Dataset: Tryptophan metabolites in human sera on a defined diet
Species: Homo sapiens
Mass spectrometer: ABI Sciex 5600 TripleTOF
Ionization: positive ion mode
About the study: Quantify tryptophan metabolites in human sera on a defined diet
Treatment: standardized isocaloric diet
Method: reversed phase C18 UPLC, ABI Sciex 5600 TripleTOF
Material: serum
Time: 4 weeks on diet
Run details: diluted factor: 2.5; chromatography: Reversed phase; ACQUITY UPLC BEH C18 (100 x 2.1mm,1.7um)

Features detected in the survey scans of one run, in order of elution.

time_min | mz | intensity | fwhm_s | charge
5.02 | 221.178 | 1.0e2 | 74 | -
5.02 | 135.130 | 1.0e2 | 39 | -
5.02 | 113.116 | 9.9e1 | 71 | -
5.02 | 270.311 | 9.6e1 | 23 | -
5.02 | 115.097 | 9.4e1 | 41 | -
5.02 | 143.097 | 9.1e1 | 25 | -
5.02 | 239.263 | 9.0e1 | 32 | -
5.02 | 200.095 | 8.3e1 | 14 | -
5.02 | 132.975 | 8.1e1 | 14 | -
5.02 | 116.985 | 7.6e1 | 21 | -
5.02 | 97.961 | 7.0e1 | 11 | -
5.02 | 230.127 | 5.3e1 | 23 | -
5.02 | 150.141 | 4.3e1 | 11 | -
5.02 | 140.973 | 4.2e1 | 14 | -
5.06 | 111.053 | 3.8e2 | 23 | -
5.06 | 259.196 | 2.3e2 | 12 | -
5.06 | 83.056 | 1.9e2 | 21 | -
5.10 | 153.142 | 1.2e2 | 34 | -
5.10 | 168.083 | 1.1e2 | 46 | -
5.10 | 115.949 | 9.4e1 | 34 | -
5.10 | 74.942 | 6.0e1 | 48 | -
5.18 | 194.095 | 3.5e2 | 9 | -
5.18 | 138.992 | 1.1e2 | 51 | -
5.18 | 107.058 | 8.1e1 | 25 | -
5.22 | 177.073 | 3.0e2 | 16 | -
5.22 | 197.107 | 2.1e2 | 16 | -
5.25 | 215.148 | 5.6e2 | 16 | -
5.25 | 137.109 | 5.3e2 | 9 | -
5.25 | 115.974 | 5.0e2 | 25 | -
5.25 | 129.066 | 4.6e2 | 11 | -
5.25 | 225.137 | 4.5e2 | 16 | -
5.25 | 126.976 | 3.6e2 | 18 | -
5.25 | 272.067 | 3.3e2 | 18 | -
5.25 | 219.197 | 3.2e2 | 28 | -
5.25 | 165.108 | 3.0e2 | 7 | -
5.25 | 129.080 | 2.6e2 | 11 | -
5.25 | 172.993 | 2.2e2 | 11 | -
5.25 | 125.997 | 2.1e2 | 9 | -
5.25 | 189.123 | 2.1e2 | 23 | -
5.25 | 167.934 | 2.0e2 | 9 | -
5.25 | 158.096 | 1.7e2 | 16 | -
5.25 | 90.514 | 1.7e2 | 9 | -
5.25 | 243.914 | 1.6e2 | 11 | -
5.25 | 143.047 | 1.5e2 | 18 | -
5.25 | 226.139 | 1.4e2 | 18 | -
5.25 | 342.136 | 1.4e2 | 14 | -
5.25 | 258.917 | 1.3e2 | 14 | -
5.25 | 138.000 | 1.2e2 | 9 | -
5.25 | 171.163 | 1.2e2 | 23 | -
5.25 | 125.072 | 1.2e2 | 23 | -
5.25 | 124.051 | 1.1e2 | 16 | -
5.25 | 141.082 | 1.1e2 | 18 | -
5.25 | 154.980 | 1.1e2 | 14 | -
5.25 | 336.164 | 1.0e2 | 7 | -
5.25 | 223.087 | 9.9e1 | 23 | -
5.25 | 102.021 | 9.5e1 | 34 | -
5.25 | 199.114 | 9.3e1 | 21 | -
5.29 | 98.969 | 5.0e2 | 28 | -
5.29 | 149.037 | 4.0e2 | 37 | -
5.29 | 118.132 | 2.1e2 | 28 | -
5.29 | 159.978 | 1.8e2 | 11 | -
5.29 | 119.096 | 1.8e2 | 9 | -
5.29 | 219.127 | 1.4e2 | 11 | -
5.29 | 84.003 | 1.2e2 | 90 | -
5.29 | 151.126 | 9.8e1 | 14 | -
5.29 | 96.052 | 7.4e1 | 25 | -
5.29 | 102.961 | 5.9e1 | 28 | -
5.29 | 70.070 | 4.9e1 | 21 | -
5.33 | 140.081 | 4.2e2 | 14 | -
5.33 | 351.344 | 2.8e2 | 7 | -
5.33 | 175.995 | 2.0e2 | 14 | -
5.33 | 137.073 | 1.9e2 | 18 | -
5.33 | 134.081 | 1.6e2 | 9 | -
5.33 | 265.133 | 1.6e2 | 11 | -
5.33 | 202.129 | 1.5e2 | 21 | -
5.33 | 163.091 | 1.4e2 | 51 | -
5.33 | 132.015 | 1.4e2 | 21 | -
5.33 | 413.317 | 1.4e2 | 11 | -
5.33 | 218.133 | 1.3e2 | 30 | -
5.33 | 184.904 | 1.2e2 | 9 | -
5.33 | 196.125 | 1.2e2 | 16 | -
5.33 | 147.128 | 8.9e1 | 18 | -
5.33 | 101.948 | 8.6e1 | 41 | -
5.33 | 148.947 | 8.3e1 | 16 | -
5.33 | 99.956 | 7.9e1 | 32 | -
5.33 | 193.935 | 7.9e1 | 14 | -
5.33 | 165.079 | 7.3e1 | 30 | -
5.33 | 191.124 | 6.2e1 | 21 | -
5.33 | 202.973 | 4.8e1 | 25 | -
5.33 | 88.082 | 4.2e1 | 18 | -
5.37 | 81.075 | 2.8e2 | 9 | -
5.37 | 122.974 | 1.8e2 | 25 | -
5.37 | 113.044 | 5.7e1 | 18 | -
5.37 | 68.998 | 5.6e1 | 32 | -
5.37 | 75.049 | 4.3e1 | 64 | -
5.37 | 56.014 | 3.8e1 | 25 | -
5.41 | 243.150 | 5.6e2 | 18 | -
5.41 | 105.078 | 4.5e2 | 16 | -
5.41 | 122.107 | 4.1e2 | 23 | -
5.41 | 283.146 | 3.6e2 | 18 | -
5.41 | 182.098 | 3.4e2 | 18 | -
5.41 | 391.331 | 3.4e2 | 14 | -
5.41 | 145.064 | 3.0e2 | 9 | -
5.41 | 142.100 | 2.9e2 | 9 | -
5.41 | 114.100 | 2.8e2 | 16 | -
5.41 | 205.107 | 2.6e2 | 25 | -
5.41 | 232.178 | 2.1e2 | 14 | -
5.41 | 341.132 | 2.1e2 | 37 | -
5.41 | 126.972 | 1.6e2 | 16 | -
5.41 | 216.151 | 1.6e2 | 32 | -
5.41 | 158.017 | 1.6e2 | 14 | -
5.41 | 132.114 | 1.5e2 | 18 | -
5.41 | 120.090 | 1.4e2 | 9 | -
5.41 | 369.389 | 1.3e2 | 14 | -
5.41 | 383.339 | 1.3e2 | 14 | -
5.41 | 160.111 | 1.3e2 | 23 | -
5.41 | 327.116 | 1.3e2 | 11 | -
5.41 | 121.074 | 1.2e2 | 18 | -
5.41 | 131.940 | 1.1e2 | 11 | -
5.41 | 215.992 | 1.0e2 | 16 | -
5.41 | 79.005 | 9.8e1 | 16 | -
5.41 | 372.139 | 9.7e1 | 18 | -
5.41 | 274.119 | 8.4e1 | 18 | -
5.41 | 157.114 | 8.2e1 | 16 | -
5.41 | 178.142 | 8.1e1 | 21 | -
5.41 | 129.105 | 5.9e1 | 28 | -
5.41 | 87.050 | 4.7e1 | 69 | -
5.45 | 220.207 | 8.9e1 | 18 | -
5.45 | 103.964 | 7.3e1 | 39 | -
5.45 | 91.512 | 4.5e1 | 18 | -
5.48 | 270.308 | 2.4e2 | 14 | -
5.48 | 161.028 | 2.0e2 | 32 | -
5.48 | 128.981 | 1.8e2 | 25 | -
5.48 | 235.122 | 1.8e2 | 9 | -
5.48 | 179.124 | 1.5e2 | 23 | -
5.48 | 221.136 | 1.4e2 | 21 | -
5.48 | 135.057 | 1.0e2 | 32 | -
5.48 | 128.118 | 9.8e1 | 18 | -
5.48 | 171.098 | 8.5e1 | 28 | -
5.48 | 132.082 | 8.3e1 | 21 | -
5.48 | 140.001 | 8.1e1 | 23 | -
5.48 | 235.197 | 6.6e1 | 16 | -
5.48 | 169.138 | 5.3e1 | 28 | -
5.48 | 131.130 | 4.5e1 | 18 | -
5.52 | 120.054 | 1.6e2 | 7 | -
5.56 | 97.109 | 7.4e2 | 11 | -
5.56 | 123.091 | 5.5e2 | 9 | -
5.56 | 151.090 | 4.8e2 | 9 | -
5.56 | 79.060 | 2.9e2 | 11 | -
5.56 | 93.076 | 1.9e2 | 14 | -
5.56 | 181.140 | 1.4e2 | 25 | -
5.56 | 191.955 | 1.3e2 | 51 | -
5.56 | 178.138 | 9.3e1 | 16 | -
5.56 | 100.119 | 8.8e1 | 25 | -
5.56 | 197.138 | 7.4e1 | 30 | -
5.56 | 149.073 | 7.2e1 | 18 | -
5.56 | 121.112 | 6.7e1 | 25 | -
5.56 | 273.924 | 6.7e1 | 12 | -
5.56 | 105.044 | 4.5e1 | 18 | -
5.60 | 184.115 | 9.5e1 | 18 | -
5.68 | 153.069 | 1.1e2 | 53 | -
5.68 | 177.072 | 8.1e1 | 14 | -
5.68 | 209.136 | 5.8e1 | 28 | -
5.75 | 271.146 | 3.9e2 | 23 | -
5.75 | 191.087 | 1.0e2 | 12 | -
5.79 | 259.181 | 4.3e2 | 12 | -
5.79 | 113.972 | 4.3e2 | 14 | -
5.79 | 190.952 | 3.7e2 | 16 | -
5.79 | 335.164 | 3.3e2 | 18 | -
5.79 | 219.197 | 3.0e2 | 25 | -
5.79 | 139.124 | 2.9e2 | 9 | -
5.79 | 241.278 | 2.8e2 | 12 | -
5.79 | 215.149 | 2.7e2 | 25 | -
5.79 | 199.117 | 2.7e2 | 21 | -
5.79 | 100.965 | 2.6e2 | 34 | -
5.79 | 129.081 | 2.5e2 | 12 | -
5.79 | 159.978 | 2.2e2 | 37 | -
5.79 | 157.981 | 2.1e2 | 28 | -
5.79 | 167.934 | 2.0e2 | 9 | -
5.79 | 193.104 | 2.0e2 | 21 | -
5.79 | 392.334 | 1.9e2 | 9 | -
5.79 | 341.133 | 1.9e2 | 23 | -
5.79 | 234.008 | 1.8e2 | 14 | -
5.79 | 279.190 | 1.6e2 | 14 | -
5.79 | 110.969 | 1.6e2 | 32 | -
5.79 | 87.950 | 1.4e2 | 18 | -
5.79 | 258.915 | 1.4e2 | 18 | -
5.79 | 138.069 | 1.4e2 | 16 | -
5.79 | 199.076 | 1.3e2 | 9 | -
5.79 | 97.962 | 1.3e2 | 28 | -
5.79 | 111.053 | 1.3e2 | 16 | -
5.79 | 239.261 | 1.2e2 | 21 | -
5.79 | 152.085 | 1.1e2 | 32 | -
5.79 | 209.100 | 1.0e2 | 18 | -
5.79 | 156.120 | 1.0e2 | 14 | -
5.79 | 383.339 | 1.0e2 | 39 | -
5.79 | 135.957 | 9.9e1 | 16 | -
5.79 | 116.985 | 9.2e1 | 32 | -
5.79 | 121.111 | 9.0e1 | 9 | -
5.79 | 100.120 | 8.2e1 | 25 | -
